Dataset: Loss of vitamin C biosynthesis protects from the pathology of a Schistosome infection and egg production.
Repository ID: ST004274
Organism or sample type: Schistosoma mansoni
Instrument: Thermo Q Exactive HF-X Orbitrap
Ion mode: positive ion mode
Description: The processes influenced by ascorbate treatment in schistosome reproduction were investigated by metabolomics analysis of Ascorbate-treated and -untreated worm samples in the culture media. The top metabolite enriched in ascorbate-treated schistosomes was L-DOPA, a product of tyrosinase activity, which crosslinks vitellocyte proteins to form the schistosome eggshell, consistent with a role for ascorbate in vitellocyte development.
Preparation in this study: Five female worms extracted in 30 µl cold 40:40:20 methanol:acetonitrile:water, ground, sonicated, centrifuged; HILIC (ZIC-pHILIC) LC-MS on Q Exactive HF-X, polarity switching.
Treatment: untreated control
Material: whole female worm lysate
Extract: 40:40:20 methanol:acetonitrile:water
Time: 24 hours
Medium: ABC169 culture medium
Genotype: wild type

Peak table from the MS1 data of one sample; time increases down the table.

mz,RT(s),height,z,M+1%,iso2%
546.398,219,1.7e5,-,-,-
202.185,220,1.3e6,-,-,-
320.261,220,2.6e5,-,-,-
329.148,220,1.2e5,-,-,-
227.211,221,2.3e5,-,-,-
372.100,221,1.9e5,-,-,-
208.169,221,1.6e5,-,-,-
162.076,221,1.4e5,-,-,-
193.002,221,1.0e5,-,-,-
75.100,221,9.9e4,-,-,-
245.190,222,2.3e5,-,-,-
102.091,224,1.8e6,-,-,-
319.258,225,1.4e6,-,-,-
246.186,225,7.3e5,-,-,-
207.017,225,1.6e5,-,-,-
213.123,225,1.1e5,-,-,-
313.142,226,2.0e5,-,-,-
445.118,227,5.1e5,-,-,-
123.116,227,1.7e5,-,-,-
221.084,227,1.7e5,-,-,-
202.186,228,6.7e5,-,-,-
118.123,228,6.3e5,-,-,-
84.081,228,4.9e5,-,-,-
204.186,228,2.5e5,-,-,-
97.076,228,1.8e5,-,-,-
118.076,229,9.4e5,-,-,-
758.567,229,1.6e5,-,-,-
77.842,229,1.1e5,-,-,-
243.133,230,2.4e5,-,-,-
185.128,230,1.3e5,-,-,-
101.071,232,3.5e5,-,-,-
228.268,232,3.4e5,-,-,-
119.126,232,2.5e5,-,-,-
77.808,232,1.4e5,-,-,-
280.190,232,1.2e5,-,-,-
141.071,233,5.7e5,-,-,-
80.049,233,1.6e5,-,-,-
235.098,233,1.6e5,-,-,-
235.201,234,1.0e6,-,-,-
236.162,234,1.4e5,-,-,-
239.174,235,8.5e5,-,-,-
172.094,235,4.0e5,-,-,-
87.100,235,1.4e5,-,-,-
100.112,235,1.3e5,-,-,-
215.102,235,1.2e5,-,-,-
186.185,236,6.2e5,-,-,-
136.021,236,1.9e5,-,-,-
118.115,236,1.7e5,-,-,-
248.058,236,1.1e5,-,-,-
229.154,237,4.6e5,-,-,-
123.055,237,4.4e5,-,-,-
194.119,237,2.9e5,-,-,-
116.107,237,2.0e5,-,-,-
118.079,238,1.9e6,-,-,-
77.820,240,1.4e5,-,-,-
206.117,241,2.3e6,1,9,-
118.097,241,1.1e6,-,-,-
120.093,241,5.6e5,-,-,-
663.451,241,1.7e5,-,-,-
402.178,241,1.7e5,-,-,-
111.091,241,1.4e5,-,-,-
104.107,242,7.4e5,-,-,-
119.152,242,5.0e5,-,-,-
323.195,242,2.8e5,-,-,-
203.139,242,2.6e5,-,-,-
300.472,242,2.2e5,-,-,-
235.232,242,1.7e5,-,-,-
113.071,242,1.2e5,-,-,-
117.749,243,5.0e5,-,-,-
352.243,243,2.2e5,-,-,-
119.083,244,1.1e6,-,-,-
651.794,244,3.9e5,-,-,-
377.144,244,3.6e5,-,-,-
135.120,244,2.7e5,-,-,-
200.164,244,2.2e5,-,-,-
223.063,244,1.8e5,-,-,-
563.259,244,1.6e5,-,-,-
391.282,244,1.5e5,-,-,-
136.061,245,1.5e6,-,-,-
118.077,245,1.5e6,-,-,-
233.149,245,5.2e5,-,-,-
189.123,245,3.0e5,-,-,-
865.960,245,2.8e5,-,-,-
195.087,245,2.0e5,-,-,-
77.842,245,1.2e5,-,-,-
138.091,246,5.8e5,-,-,-
463.145,246,1.9e5,-,-,-
100.112,246,1.6e5,-,-,-
77.808,248,1.4e5,-,-,-
114.091,249,6.0e5,-,-,-
118.425,249,4.0e5,-,-,-
162.075,249,2.3e5,-,-,-
187.126,249,1.6e5,-,-,-
355.069,249,1.6e5,-,-,-
225.381,250,5.4e5,-,-,-
300.470,250,2.5e5,-,-,-
185.092,250,1.5e5,-,-,-
119.083,251,1.8e6,1,10,-
144.927,251,1.9e5,-,-,-
402.178,252,2.2e5,-,-,-
